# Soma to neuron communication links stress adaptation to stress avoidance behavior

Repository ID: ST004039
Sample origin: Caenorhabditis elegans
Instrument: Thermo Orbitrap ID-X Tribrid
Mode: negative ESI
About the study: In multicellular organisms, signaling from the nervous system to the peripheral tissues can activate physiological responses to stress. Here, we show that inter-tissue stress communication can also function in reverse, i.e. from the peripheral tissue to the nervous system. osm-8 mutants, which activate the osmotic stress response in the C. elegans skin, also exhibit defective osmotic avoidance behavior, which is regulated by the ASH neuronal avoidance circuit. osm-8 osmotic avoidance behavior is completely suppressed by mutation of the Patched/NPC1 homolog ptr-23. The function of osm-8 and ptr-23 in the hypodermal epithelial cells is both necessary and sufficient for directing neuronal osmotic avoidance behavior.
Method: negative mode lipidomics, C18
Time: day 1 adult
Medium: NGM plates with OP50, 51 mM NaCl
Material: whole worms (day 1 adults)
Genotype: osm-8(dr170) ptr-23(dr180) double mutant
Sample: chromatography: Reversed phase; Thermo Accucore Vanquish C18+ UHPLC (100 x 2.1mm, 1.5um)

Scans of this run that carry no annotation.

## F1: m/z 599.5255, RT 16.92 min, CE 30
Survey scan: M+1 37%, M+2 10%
106.031|89%
106.042|90%
252.391|100%

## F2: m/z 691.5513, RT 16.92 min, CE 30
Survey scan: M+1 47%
128.271|92%
158.766|91%
230.313|100%
247.020|87%

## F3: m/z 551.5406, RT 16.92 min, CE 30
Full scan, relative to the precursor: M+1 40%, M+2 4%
61.988|100%
242.036|50%
369.078|54%
494.887|52%

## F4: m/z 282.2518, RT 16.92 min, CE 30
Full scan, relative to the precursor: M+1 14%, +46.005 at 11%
52.170|8%
59.360|7%
71.106|7%
75.772|8%
100.838|8%
102.590|8%
130.609|7%
145.204|7%
201.026|7%
282.252|100%

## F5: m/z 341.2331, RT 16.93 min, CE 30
56.957|42%
59.014|91%
84.075|42%
87.009|60%
113.060|61%
223.742|47%
341.231|100%

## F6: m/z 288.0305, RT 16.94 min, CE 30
59.014|100%
185.963|4%
203.974|11%
227.973|16%
228.981|4%

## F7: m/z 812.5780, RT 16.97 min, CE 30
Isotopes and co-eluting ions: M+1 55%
218.036|3%
281.249|100%
282.253|6%
295.264|5%
466.329|9%
730.578|32%
782.443|4%

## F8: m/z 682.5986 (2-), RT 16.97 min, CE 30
380.353|3%
574.553|2%
622.577|100%
623.581|16%

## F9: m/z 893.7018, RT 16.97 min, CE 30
101.025|36%
123.058|25%
128.959|29%
146.111|25%
168.044|66%
190.175|30%
281.249|78%
327.167|25%
819.659|51%
833.675|100%

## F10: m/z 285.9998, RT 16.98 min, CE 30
54.080|19%
59.014|100%
65.895|22%
104.888|18%
160.176|18%
267.197|20%

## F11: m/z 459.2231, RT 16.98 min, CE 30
57.035|29%
59.014|100%
308.975|28%
358.972|25%
459.229|80%

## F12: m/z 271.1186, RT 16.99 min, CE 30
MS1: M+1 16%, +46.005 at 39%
59.014|26%
73.029|21%
75.911|20%
87.009|27%
271.121|100%

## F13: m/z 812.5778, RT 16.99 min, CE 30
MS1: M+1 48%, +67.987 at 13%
281.249|100%
282.253|65%
295.265|23%
731.577|35%

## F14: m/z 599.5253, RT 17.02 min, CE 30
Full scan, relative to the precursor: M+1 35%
136.785|100%
193.748|82%

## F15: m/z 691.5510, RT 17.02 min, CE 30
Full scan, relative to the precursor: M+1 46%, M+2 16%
80.064|86%
96.896|99%
388.376|100%
554.598|97%

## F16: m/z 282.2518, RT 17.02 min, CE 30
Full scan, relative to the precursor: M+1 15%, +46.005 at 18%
56.816|7%
58.292|6%
72.661|6%
98.404|7%
104.804|6%
181.825|6%
282.252|100%

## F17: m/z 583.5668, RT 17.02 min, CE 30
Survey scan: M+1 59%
77.971|88%
85.597|91%
92.337|100%
114.205|88%
395.981|98%
481.299|82%

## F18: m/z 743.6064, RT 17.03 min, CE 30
121.030|7%
140.012|9%
281.249|100%
281.286|7%
282.252|57%
295.265|12%
296.269|11%
361.385|4%
478.329|10%
743.596|30%

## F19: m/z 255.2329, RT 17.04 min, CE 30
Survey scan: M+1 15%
173.045|1%
255.233|100%

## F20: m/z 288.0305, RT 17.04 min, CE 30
59.014|100%
185.963|6%
203.973|12%
227.973|16%
228.981|4%

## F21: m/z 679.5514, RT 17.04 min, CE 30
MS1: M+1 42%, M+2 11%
84.176|6%
89.462|6%
93.313|5%
98.313|6%
99.287|6%
133.289|6%
354.452|5%
622.579|100%

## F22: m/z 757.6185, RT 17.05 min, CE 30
281.248|2%
295.265|8%
296.267|6%
307.264|100%
308.268|85%
309.271|3%
448.318|4%
449.322|4%
466.330|8%
467.334|9%

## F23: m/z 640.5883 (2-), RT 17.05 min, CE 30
147.969|2%
336.328|5%
364.358|4%
532.550|3%
543.058|4%
548.542|3%
580.450|3%
580.567|100%
581.570|15%

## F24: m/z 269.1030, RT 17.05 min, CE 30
243.161|100%

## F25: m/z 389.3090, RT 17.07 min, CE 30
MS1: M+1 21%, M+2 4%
59.014|100%
87.009|5%
159.820|2%
369.282|2%

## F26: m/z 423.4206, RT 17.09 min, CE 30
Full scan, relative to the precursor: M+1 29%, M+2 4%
423.421|100%

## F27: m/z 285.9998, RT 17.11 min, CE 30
54.992|19%
59.014|100%
100.876|20%
193.933|18%
245.916|22%

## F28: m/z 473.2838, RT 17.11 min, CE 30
59.014|30%
70.003|7%
143.071|9%
210.892|7%
450.133|7%
473.281|100%

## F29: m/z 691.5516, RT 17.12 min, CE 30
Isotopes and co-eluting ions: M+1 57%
73.371|63%
84.312|62%
93.670|78%
104.629|62%
160.080|61%
480.249|58%
655.606|100%

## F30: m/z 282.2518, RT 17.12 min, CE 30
53.002|6%
120.064|7%
201.026|10%
282.252|100%

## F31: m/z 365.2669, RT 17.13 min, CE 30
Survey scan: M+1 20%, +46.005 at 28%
52.427|15%
81.499|13%
91.589|14%
241.701|15%
283.264|100%

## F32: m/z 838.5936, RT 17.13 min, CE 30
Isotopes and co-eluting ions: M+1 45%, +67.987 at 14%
279.234|82%
281.249|58%
307.264|100%
756.582|55%

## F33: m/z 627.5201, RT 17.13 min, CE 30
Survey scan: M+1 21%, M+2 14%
103.927|98%
142.075|96%
409.455|100%

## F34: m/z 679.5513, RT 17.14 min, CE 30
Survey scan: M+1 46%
82.923|81%
158.938|98%
165.105|77%
252.258|93%
280.822|94%
648.154|100%

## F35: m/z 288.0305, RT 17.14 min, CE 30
59.014|100%
185.963|5%
203.973|12%
227.973|15%
228.981|3%

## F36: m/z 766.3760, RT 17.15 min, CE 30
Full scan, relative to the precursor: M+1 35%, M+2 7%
121.029|100%
270.197|86%
579.940|98%

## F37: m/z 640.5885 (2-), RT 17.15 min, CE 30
150.704|41%
543.059|67%
580.569|100%

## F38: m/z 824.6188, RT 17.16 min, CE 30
281.209|4%
281.249|100%
282.254|6%
295.264|65%
296.268|4%
464.315|5%
478.332|7%
742.577|33%
743.579|6%
824.620|47%

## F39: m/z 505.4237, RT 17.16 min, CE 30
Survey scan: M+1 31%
70.496|23%
77.206|25%
141.481|21%
423.419|100%

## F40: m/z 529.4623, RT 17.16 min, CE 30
59.760|14%
72.297|15%
72.303|15%
83.890|15%
120.694|14%
123.638|15%
166.352|14%
262.437|16%
529.466|100%

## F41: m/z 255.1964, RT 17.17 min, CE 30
94.896|9%
255.198|100%

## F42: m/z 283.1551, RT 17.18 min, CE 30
83.050|89%
283.159|100%

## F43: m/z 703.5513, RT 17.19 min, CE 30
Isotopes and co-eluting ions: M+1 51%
78.919|100%
80.917|90%
93.893|46%
324.244|51%
370.365|48%
556.043|57%
622.570|64%
653.315|61%

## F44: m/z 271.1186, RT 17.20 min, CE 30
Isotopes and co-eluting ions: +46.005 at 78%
271.121|79%
271.156|48%
271.192|51%
271.227|100%

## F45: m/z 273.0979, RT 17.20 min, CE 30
57.035|47%
59.014|100%
61.026|42%
87.009|43%
91.062|36%
143.070|43%
157.828|42%
213.077|60%
273.100|84%

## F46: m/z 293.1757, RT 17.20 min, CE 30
87.967|42%
103.016|55%
193.160|100%
236.106|50%
279.095|51%
293.178|92%

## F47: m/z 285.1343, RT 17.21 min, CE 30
59.014|100%
285.134|56%

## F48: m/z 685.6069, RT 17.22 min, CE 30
253.217|6%
382.366|9%
383.372|10%
394.369|5%
395.372|8%
589.572|4%
623.579|7%
624.586|14%
625.592|100%
626.597|6%

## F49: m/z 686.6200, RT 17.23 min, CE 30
254.221|8%
340.333|7%
382.364|6%
383.372|12%
384.375|10%
395.373|10%
396.375|9%
624.582|11%
625.590|20%
626.597|100%

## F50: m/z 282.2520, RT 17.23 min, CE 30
58.220|7%
70.315|8%
93.627|7%
116.399|7%
268.005|11%
282.252|100%

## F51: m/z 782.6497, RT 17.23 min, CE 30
97.066|5%
100.934|100%
101.024|2%
101.934|4%
115.921|2%
158.975|72%
159.066|6%
159.976|4%

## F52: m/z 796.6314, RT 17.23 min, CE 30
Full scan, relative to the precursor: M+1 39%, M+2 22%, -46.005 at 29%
87.009|3%
129.056|5%
155.036|5%
173.046|100%
173.081|8%
746.462|2%

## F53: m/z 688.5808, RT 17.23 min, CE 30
94.349|88%
110.820|89%
153.997|75%
245.292|83%
286.626|100%

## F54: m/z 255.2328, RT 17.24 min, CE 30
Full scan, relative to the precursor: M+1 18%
87.009|1%
255.233|100%

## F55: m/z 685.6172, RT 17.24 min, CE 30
253.216|6%
381.357|4%
382.367|8%
383.371|8%
394.369|6%
395.374|8%
623.583|8%
624.586|15%
625.591|100%
626.595|8%

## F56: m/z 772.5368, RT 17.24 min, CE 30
140.012|5%
148.953|61%
253.217|24%
267.232|6%
281.249|100%
282.253|4%
295.265|5%
311.296|29%
339.327|9%
508.342|5%

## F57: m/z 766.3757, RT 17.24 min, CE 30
99.045|6%
141.017|100%
142.021|11%
143.035|20%
143.073|4%
291.256|3%
337.821|3%
408.977|3%
748.470|5%

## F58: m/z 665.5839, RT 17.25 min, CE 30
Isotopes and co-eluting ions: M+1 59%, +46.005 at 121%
71.505|7%
125.342|6%
309.323|7%
622.579|100%
623.585|20%

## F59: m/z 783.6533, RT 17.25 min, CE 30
97.066|5%
100.934|100%
101.024|3%
101.934|27%
115.921|2%
158.975|70%
159.066|8%
159.976|23%

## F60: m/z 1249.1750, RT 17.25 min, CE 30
170.152|18%
509.825|16%
622.581|58%
623.582|100%
624.586|65%
791.168|21%

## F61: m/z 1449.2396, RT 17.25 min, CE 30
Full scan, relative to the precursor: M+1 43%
163.832|9%
281.251|11%
663.597|19%
664.598|12%
681.603|55%
682.608|40%
723.615|89%
724.618|100%
725.622|9%
742.593|12%

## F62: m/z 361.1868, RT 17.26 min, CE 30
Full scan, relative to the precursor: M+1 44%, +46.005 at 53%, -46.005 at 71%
59.014|100%
65.384|17%
149.752|18%
175.885|17%
301.166|30%

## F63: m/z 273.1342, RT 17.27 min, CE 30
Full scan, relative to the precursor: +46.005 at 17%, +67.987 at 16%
59.014|94%
87.009|49%
210.034|27%
213.077|68%
273.136|100%

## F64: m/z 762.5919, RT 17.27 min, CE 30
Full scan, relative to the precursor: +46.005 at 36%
106.639|12%
106.997|10%
139.007|100%
668.227|11%

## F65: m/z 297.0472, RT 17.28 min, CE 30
174.833|100%
297.045|87%

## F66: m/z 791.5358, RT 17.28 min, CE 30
82.980|21%
265.006|20%
278.722|20%
289.263|20%
589.443|19%
701.500|22%
731.508|100%
732.514|19%

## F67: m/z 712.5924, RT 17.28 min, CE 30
87.009|18%
88.004|48%
89.024|100%
464.821|11%
622.576|18%

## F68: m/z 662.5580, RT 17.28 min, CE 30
125.855|91%
158.351|96%
162.041|87%
162.945|100%

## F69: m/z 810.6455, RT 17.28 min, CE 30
143.072|100%
187.062|24%
187.096|15%
277.217|22%
281.249|27%
291.233|16%
305.249|85%
325.308|23%
333.057|11%

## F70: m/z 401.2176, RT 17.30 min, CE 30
54.508|17%
59.014|100%
73.030|19%
313.904|19%

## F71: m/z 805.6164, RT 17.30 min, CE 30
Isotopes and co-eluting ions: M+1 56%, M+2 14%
102.095|46%
574.500|41%
588.932|40%
683.603|92%
686.898|49%
725.619|100%
747.610|61%

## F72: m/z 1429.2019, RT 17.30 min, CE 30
254.537|95%
425.086|100%

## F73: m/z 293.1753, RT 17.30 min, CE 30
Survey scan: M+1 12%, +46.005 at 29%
159.103|27%
193.160|100%
240.808|29%
249.186|60%
256.042|26%
293.178|69%

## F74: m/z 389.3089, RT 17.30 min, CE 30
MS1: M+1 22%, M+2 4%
59.014|100%
60.017|19%
178.070|12%
186.863|11%

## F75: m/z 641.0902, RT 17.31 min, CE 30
74.115|51%
92.190|51%
94.997|100%
128.152|45%
135.388|49%
173.025|52%

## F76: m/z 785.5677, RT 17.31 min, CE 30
100.934|3%
129.056|3%
168.043|100%

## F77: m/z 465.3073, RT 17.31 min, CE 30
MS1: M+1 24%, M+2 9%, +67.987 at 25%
59.014|100%
114.896|14%
154.892|13%
405.288|34%

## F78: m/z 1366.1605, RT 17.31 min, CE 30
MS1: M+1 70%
281.251|100%
762.290|76%
847.536|86%

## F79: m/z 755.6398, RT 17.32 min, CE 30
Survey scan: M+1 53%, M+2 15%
100.935|27%
295.265|100%
307.264|32%
355.832|28%
629.938|26%

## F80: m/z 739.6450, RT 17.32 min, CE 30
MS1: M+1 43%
83.025|100%
170.977|67%
350.653|55%
395.225|55%

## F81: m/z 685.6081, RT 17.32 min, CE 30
73.001|15%
121.029|18%
280.204|22%
383.373|20%
414.811|20%
625.589|100%

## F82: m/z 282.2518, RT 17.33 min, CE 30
50.972|5%
71.777|6%
85.552|6%
89.315|5%
190.519|6%
245.254|6%
282.252|100%

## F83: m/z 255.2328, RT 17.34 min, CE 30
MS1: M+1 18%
255.123|1%
255.161|1%
255.198|10%
255.233|100%
255.259|2%
255.287|1%
255.303|1%

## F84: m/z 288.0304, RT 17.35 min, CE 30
59.014|100%
185.963|5%
203.973|10%
227.973|16%
228.981|4%

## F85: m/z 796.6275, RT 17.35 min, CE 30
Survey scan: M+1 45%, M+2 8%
141.017|100%
173.045|15%
599.681|8%
654.600|16%

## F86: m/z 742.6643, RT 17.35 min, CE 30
281.249|17%
295.264|100%
296.267|9%
446.301|4%
464.315|8%

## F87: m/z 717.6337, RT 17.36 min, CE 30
76.930|20%
113.062|23%
255.233|39%
269.250|87%
438.189|24%
635.658|24%
657.610|100%

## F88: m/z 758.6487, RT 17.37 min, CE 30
210.942|8%
258.030|7%
281.249|100%
281.281|10%
282.252|8%
295.266|19%
296.357|9%
476.356|8%
520.333|7%

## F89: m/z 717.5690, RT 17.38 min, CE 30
77.991|22%
100.934|25%
255.234|41%
269.249|100%
389.260|23%
536.490|26%
657.613|38%

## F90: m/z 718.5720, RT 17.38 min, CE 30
255.234|47%
269.248|100%
290.247|10%
466.332|10%

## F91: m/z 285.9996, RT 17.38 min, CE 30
59.014|100%
269.240|28%

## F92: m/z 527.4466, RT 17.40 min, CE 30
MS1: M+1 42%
59.014|1%
61.988|2%
69.944|1%
507.693|1%
527.447|100%

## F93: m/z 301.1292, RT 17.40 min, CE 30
57.035|17%
59.014|100%
65.025|17%
87.009|28%
301.128|32%

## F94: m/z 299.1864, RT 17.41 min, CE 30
59.014|54%
87.009|48%
139.960|26%
217.003|73%
248.154|27%
299.190|100%

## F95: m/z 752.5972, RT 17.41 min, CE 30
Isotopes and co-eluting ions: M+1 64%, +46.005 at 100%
100.934|25%
158.976|13%
484.061|7%
752.602|100%

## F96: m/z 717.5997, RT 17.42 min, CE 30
175.091|23%
254.245|23%
255.233|60%
269.249|100%
339.144|29%
389.258|28%
443.267|23%
533.406|27%
549.860|21%

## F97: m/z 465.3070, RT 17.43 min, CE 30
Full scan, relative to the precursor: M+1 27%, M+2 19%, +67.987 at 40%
53.018|10%
55.972|9%
59.014|100%
91.943|9%
166.799|10%
174.180|8%
242.239|9%
405.288|39%

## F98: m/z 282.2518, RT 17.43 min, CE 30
175.705|7%
267.729|6%
282.252|100%

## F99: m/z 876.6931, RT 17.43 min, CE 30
168.044|100%
312.140|26%
425.751|26%
802.648|87%
816.670|81%

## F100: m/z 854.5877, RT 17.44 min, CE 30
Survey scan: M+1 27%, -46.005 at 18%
189.679|8%
194.368|8%
267.233|100%
325.315|24%
772.595|19%

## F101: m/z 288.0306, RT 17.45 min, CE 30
59.014|100%
185.962|5%
203.974|10%
227.973|15%
228.980|4%

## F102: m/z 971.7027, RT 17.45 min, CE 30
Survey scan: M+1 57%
141.017|100%
168.043|15%
190.128|3%
492.522|2%
680.577|3%
744.604|3%
766.573|3%
815.663|37%
816.663|5%

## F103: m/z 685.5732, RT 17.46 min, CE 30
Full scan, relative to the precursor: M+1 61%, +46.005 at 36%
76.526|79%
77.479|79%
80.791|69%
230.620|78%
295.522|67%
625.596|100%

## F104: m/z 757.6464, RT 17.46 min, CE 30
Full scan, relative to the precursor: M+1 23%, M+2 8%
98.116|35%
140.012|100%
281.251|77%
295.267|45%
440.775|38%

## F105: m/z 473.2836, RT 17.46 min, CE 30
59.014|22%
128.839|6%
155.055|6%
296.116|6%
473.280|100%

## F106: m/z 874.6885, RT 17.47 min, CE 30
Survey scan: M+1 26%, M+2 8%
168.043|77%
241.960|19%
664.119|21%
801.646|100%
815.670|76%
849.002|24%

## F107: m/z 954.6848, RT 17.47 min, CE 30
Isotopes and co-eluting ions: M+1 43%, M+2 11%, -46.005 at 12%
141.017|100%
512.380|18%
650.609|17%
812.660|40%

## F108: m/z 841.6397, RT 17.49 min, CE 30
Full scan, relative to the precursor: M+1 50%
201.003|61%
281.247|87%
759.639|100%
808.289|69%

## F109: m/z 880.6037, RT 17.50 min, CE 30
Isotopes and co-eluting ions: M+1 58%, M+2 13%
113.024|4%
119.035|6%
279.233|100%
280.238|7%
295.266|6%
339.327|27%
452.412|11%
536.373|6%
798.606|19%
844.688|13%

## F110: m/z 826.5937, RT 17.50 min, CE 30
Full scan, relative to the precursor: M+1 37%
100.934|10%
281.249|100%
295.264|39%
744.592|39%

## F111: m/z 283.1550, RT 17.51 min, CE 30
59.014|73%
283.158|100%

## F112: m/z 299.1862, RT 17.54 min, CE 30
59.014|79%
87.009|38%
217.003|100%
217.796|19%

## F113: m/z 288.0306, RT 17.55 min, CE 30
59.014|100%
185.963|4%
203.973|12%
227.973|14%
228.980|4%

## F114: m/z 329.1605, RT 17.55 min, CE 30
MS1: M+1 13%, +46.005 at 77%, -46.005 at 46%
59.014|100%
72.022|27%
87.009|26%
143.072|56%
187.858|27%
295.228|25%
329.163|94%

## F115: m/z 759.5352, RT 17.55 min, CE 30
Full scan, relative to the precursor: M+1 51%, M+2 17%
121.029|31%
140.011|8%
241.216|7%
269.247|7%
295.263|6%
296.266|3%
636.584|7%
637.588|12%
702.470|17%
759.527|100%

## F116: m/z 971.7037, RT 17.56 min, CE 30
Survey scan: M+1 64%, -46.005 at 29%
141.017|100%
680.633|13%
815.668|34%
881.517|13%

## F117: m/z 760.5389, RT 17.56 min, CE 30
121.030|25%
241.217|47%
269.249|36%
311.297|13%
337.964|6%
339.328|19%
638.602|9%
703.472|24%
760.537|100%

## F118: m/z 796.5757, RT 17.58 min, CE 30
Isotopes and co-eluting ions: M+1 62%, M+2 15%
97.066|5%
100.934|100%
101.934|4%
158.976|65%
159.066|7%
171.853|2%
189.912|3%
199.102|3%
353.308|3%
